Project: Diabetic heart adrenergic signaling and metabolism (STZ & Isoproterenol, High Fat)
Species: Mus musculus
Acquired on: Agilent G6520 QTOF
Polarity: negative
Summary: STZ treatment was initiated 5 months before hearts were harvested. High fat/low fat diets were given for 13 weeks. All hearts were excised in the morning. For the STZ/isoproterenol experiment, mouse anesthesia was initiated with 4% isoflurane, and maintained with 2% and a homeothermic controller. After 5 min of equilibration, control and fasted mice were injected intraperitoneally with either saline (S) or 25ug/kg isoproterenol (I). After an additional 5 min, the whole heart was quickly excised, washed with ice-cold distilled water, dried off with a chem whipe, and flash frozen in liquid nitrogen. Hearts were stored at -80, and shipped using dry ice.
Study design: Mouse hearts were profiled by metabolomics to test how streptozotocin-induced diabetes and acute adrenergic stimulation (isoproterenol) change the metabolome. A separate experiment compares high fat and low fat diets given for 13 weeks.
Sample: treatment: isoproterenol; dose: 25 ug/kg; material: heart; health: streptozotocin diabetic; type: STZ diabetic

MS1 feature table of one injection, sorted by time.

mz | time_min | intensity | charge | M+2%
386.006 | 20.02 | 1.2e3 | - | -
581.956 | 20.02 | 1.1e3 | - | -
1078.100 | 20.02 | 1.0e3 | - | -
439.034 | 20.02 | 9.6e2 | - | -
210.989 | 20.04 | 4.6e3 | - | -
704.124 | 20.04 | 2.8e3 | 1 | 15
753.049 | 20.04 | 2.8e3 | 1 | 14
1062.127 | 20.04 | 2.2e3 | 1 | -
516.031 | 20.04 | 1.7e3 | - | -
737.051 | 20.04 | 1.7e3 | 1 | -
192.979 | 20.04 | 1.5e3 | - | -
639.930 | 20.04 | 1.3e3 | - | -
372.034 | 20.04 | 1.2e3 | - | -
576.051 | 20.05 | 3.4e3 | - | -
588.049 | 20.05 | 2.1e3 | 1 | -
431.998 | 20.05 | 1.3e3 | - | -
487.976 | 20.05 | 1.1e3 | - | -
828.964 | 20.05 | 1.1e3 | - | -
707.112 | 20.05 | 1.1e3 | - | -
604.046 | 20.07 | 1.9e3 | 1 | -
813.047 | 20.07 | 1.8e3 | - | -
588.053 | 20.07 | 1.8e3 | 1 | -
529.975 | 20.07 | 1.0e3 | - | -
835.030 | 20.07 | 9.8e2 | - | -
851.000 | 20.07 | 9.3e2 | - | -
959.942 | 20.07 | 8.6e2 | - | -
481.968 | 20.09 | 5.0e3 | - | -
485.967 | 20.09 | 2.4e3 | - | -
603.937 | 20.09 | 1.5e3 | - | -
601.921 | 20.09 | 1.1e3 | - | -
564.960 | 20.09 | 1.0e3 | - | -
459.031 | 20.10 | 2.3e3 | - | -
585.950 | 20.10 | 1.4e3 | - | -
683.920 | 20.10 | 8.8e2 | - | -
459.981 | 20.12 | 3.5e3 | 1 | -
583.940 | 20.12 | 1.0e3 | - | -
114.926 | 20.14 | 3.0e3 | - | -
165.009 | 20.15 | 1.9e3 | - | -
1033.902 | 20.17 | 3.1e3 | 1 | 12
121.021 | 20.17 | 2.3e3 | - | -
338.870 | 20.17 | 1.1e3 | - | -
505.239 | 20.17 | 8.7e2 | 1 | -
254.966 | 20.19 | 4.9e3 | - | -
175.028 | 20.19 | 3.7e3 | - | -
318.860 | 20.19 | 1.2e3 | - | -
352.840 | 20.20 | 1.8e3 | - | -
414.827 | 20.20 | 9.2e2 | - | -
232.894 | 20.22 | 4.2e3 | - | -
352.842 | 20.22 | 1.7e3 | - | -
454.808 | 20.22 | 1.3e3 | - | -
450.816 | 20.24 | 1.4e3 | - | -
178.875 | 20.24 | 1.3e3 | - | -
238.890 | 20.24 | 9.9e2 | - | -
472.796 | 20.24 | 8.8e2 | - | -
1017.933 | 20.27 | 2.3e3 | - | -
158.919 | 20.27 | 1.6e3 | - | -
220.887 | 20.27 | 1.1e3 | - | -
414.824 | 20.29 | 1.1e3 | - | -
360.859 | 20.29 | 1.1e3 | - | -
358.861 | 20.29 | 1.0e3 | - | -
340.863 | 20.29 | 9.6e2 | - | -
474.790 | 20.29 | 9.0e2 | - | -
525.014 | 20.29 | 8.3e2 | - | -
454.803 | 20.30 | 1.6e3 | - | -
214.881 | 20.30 | 1.5e3 | - | -
514.759 | 20.30 | 8.7e2 | - | -
194.934 | 20.32 | 4.8e3 | - | -
336.872 | 20.32 | 3.1e3 | - | -
356.833 | 20.32 | 2.8e3 | - | -
272.994 | 20.32 | 2.6e3 | 1 | -
436.800 | 20.32 | 2.1e3 | - | -
238.889 | 20.32 | 1.3e3 | - | -
256.889 | 20.32 | 9.6e2 | - | -
193.040 | 20.32 | 9.2e2 | - | -
338.865 | 20.34 | 1.7e3 | - | -
531.251 | 20.34 | 8.3e2 | - | -
96.963 | 20.35 | 3.1e3 | - | -
330.867 | 20.35 | 2.4e3 | - | -
316.862 | 20.35 | 1.2e3 | - | -
390.847 | 20.35 | 1.2e3 | - | -
237.891 | 20.35 | 1.2e3 | - | -
476.802 | 20.35 | 1.1e3 | 1 | -
280.894 | 20.35 | 9.8e2 | - | -
347.096 | 20.37 | 1.9e3 | - | -
298.856 | 20.38 | 1.1e3 | - | -
260.897 | 20.38 | 9.3e2 | - | -
428.833 | 20.38 | 8.7e2 | - | -
291.019 | 20.38 | 8.7e2 | - | -
200.935 | 20.40 | 1.1e3 | - | -
258.897 | 20.40 | 9.9e2 | - | -
175.937 | 20.40 | 9.7e2 | - | -
78.953 | 20.42 | 4.5e3 | - | -
394.829 | 20.42 | 2.3e3 | - | -
376.824 | 20.42 | 1.3e3 | - | -
452.803 | 20.42 | 9.5e2 | - | -
241.132 | 20.45 | 2.3e3 | - | -
340.858 | 20.45 | 9.4e2 | - | -
256.893 | 20.45 | 9.1e2 | - | -
392.842 | 20.47 | 1.5e3 | - | -
828.961 | 20.47 | 1.0e3 | - | -
278.905 | 20.47 | 9.1e2 | - | -
374.830 | 20.48 | 4.2e3 | - | -
118.943 | 20.48 | 2.7e3 | - | -
434.802 | 20.48 | 2.4e3 | 1 | -
156.926 | 20.52 | 2.8e3 | - | -
297.856 | 20.53 | 9.4e2 | - | -
291.015 | 20.53 | 9.2e2 | - | -
242.983 | 20.55 | 1.6e3 | - | -
196.898 | 20.55 | 1.1e3 | - | -
454.809 | 20.55 | 9.3e2 | - | -
292.875 | 20.57 | 8.8e2 | - | -
256.223 | 20.57 | 8.8e2 | - | -
274.865 | 20.58 | 1.6e3 | - | -
358.864 | 20.58 | 1.2e3 | - | -
347.034 | 20.58 | 8.8e2 | - | -
512.769 | 20.58 | 8.4e2 | - | -
178.955 | 20.60 | 1.1e3 | - | -
505.238 | 20.60 | 9.0e2 | - | -
256.885 | 20.62 | 9.1e2 | - | -
375.831 | 20.62 | 8.3e2 | - | -
134.886 | 20.63 | 1.2e3 | - | -
476.809 | 20.63 | 1.0e3 | - | -
260.899 | 20.63 | 9.6e2 | - | -
260.994 | 20.65 | 2.0e3 | - | -
136.927 | 20.65 | 1.4e3 | - | -
315.866 | 20.65 | 1.1e3 | - | -
396.837 | 20.65 | 1.1e3 | - | -
436.801 | 20.67 | 1.3e3 | - | -
152.918 | 20.67 | 1.2e3 | - | -
330.877 | 20.68 | 2.1e3 | - | -
291.071 | 20.68 | 8.4e2 | - | -
196.906 | 20.70 | 1.1e3 | - | -
246.976 | 20.72 | 1.3e3 | - | -
194.930 | 20.73 | 2.3e3 | - | -
116.951 | 20.73 | 1.0e3 | - | -
232.906 | 20.75 | 3.6e3 | - | -
235.901 | 20.77 | 1.8e3 | - | -
432.806 | 20.77 | 1.7e3 | 1 | -
276.876 | 20.77 | 1.3e3 | - | -
390.851 | 20.78 | 2.6e3 | - | -
398.835 | 20.78 | 1.1e3 | - | -
253.909 | 20.78 | 1.0e3 | - | -
220.890 | 20.78 | 8.4e2 | - | -
330.882 | 20.80 | 2.4e3 | 1 | -
338.871 | 20.80 | 1.8e3 | - | -
354.835 | 20.80 | 1.5e3 | - | -
276.869 | 20.80 | 1.2e3 | - | -
372.840 | 20.82 | 3.6e3 | 1 | -
260.901 | 20.83 | 1.1e3 | - | -
295.865 | 20.85 | 1.4e3 | - | -
384.948 | 20.85 | 1.4e3 | - | -
231.979 | 20.85 | 9.9e2 | - | -
280.220 | 20.85 | 9.4e2 | - | -
134.887 | 20.87 | 1.2e3 | - | -
313.880 | 20.87 | 1.2e3 | - | -
116.946 | 20.87 | 1.1e3 | - | -
262.991 | 20.88 | 3.5e3 | - | -
307.065 | 20.88 | 8.5e2 | - | -
198.937 | 20.95 | 1.5e3 | - | -
198.941 | 20.97 | 1.4e3 | - | -
123.999 | 20.97 | 1.2e3 | - | -
332.849 | 20.97 | 1.0e3 | - | -
332.843 | 21.00 | 9.6e2 | - | -
260.994 | 21.01 | 3.0e3 | 1 | -
138.930 | 21.03 | 1.0e3 | - | -
133.000 | 21.03 | 9.1e2 | - | -
112.929 | 21.10 | 8.6e2 | - | -
214.904 | 21.11 | 1.8e3 | - | -
156.935 | 21.13 | 1.2e3 | - | -
447.255 | 21.15 | 8.3e2 | - | -
210.919 | 21.16 | 2.2e3 | - | -
283.250 | 21.18 | 1.7e3 | - | -
364.872 | 21.18 | 1.7e3 | - | -
366.872 | 21.20 | 9.8e2 | - | -
292.877 | 21.21 | 3.8e3 | - | -
233.912 | 21.21 | 3.7e3 | - | -
287.898 | 21.21 | 1.2e3 | - | -
208.923 | 21.23 | 4.6e3 | - | -
476.072 | 21.23 | 2.3e3 | 1 | 18
310.886 | 21.23 | 2.0e3 | - | -
257.911 | 21.23 | 1.2e3 | - | -
288.897 | 21.25 | 3.9e3 | - | -
136.928 | 21.26 | 2.7e3 | - | -
461.252 | 21.30 | 1.3e3 | - | -
487.262 | 21.30 | 1.2e3 | - | -
372.125 | 21.30 | 1.1e3 | - | -
155.936 | 21.30 | 9.2e2 | - | -
358.106 | 21.31 | 2.1e3 | - | -
344.093 | 21.31 | 1.8e3 | - | -
261.060 | 21.33 | 1.2e3 | - | -
280.222 | 21.33 | 9.1e2 | - | -
384.015 | 21.35 | 5.0e3 | - | -
399.986 | 21.35 | 1.8e3 | - | -
261.058 | 21.35 | 1.4e3 | - | -
195.895 | 21.36 | 4.5e3 | - | -
116.923 | 21.36 | 3.3e3 | - | -
350.843 | 21.36 | 3.2e3 | 1 | -
273.869 | 21.36 | 2.9e3 | - | -
247.043 | 21.36 | 2.3e3 | - | -
274.867 | 21.36 | 2.3e3 | - | -
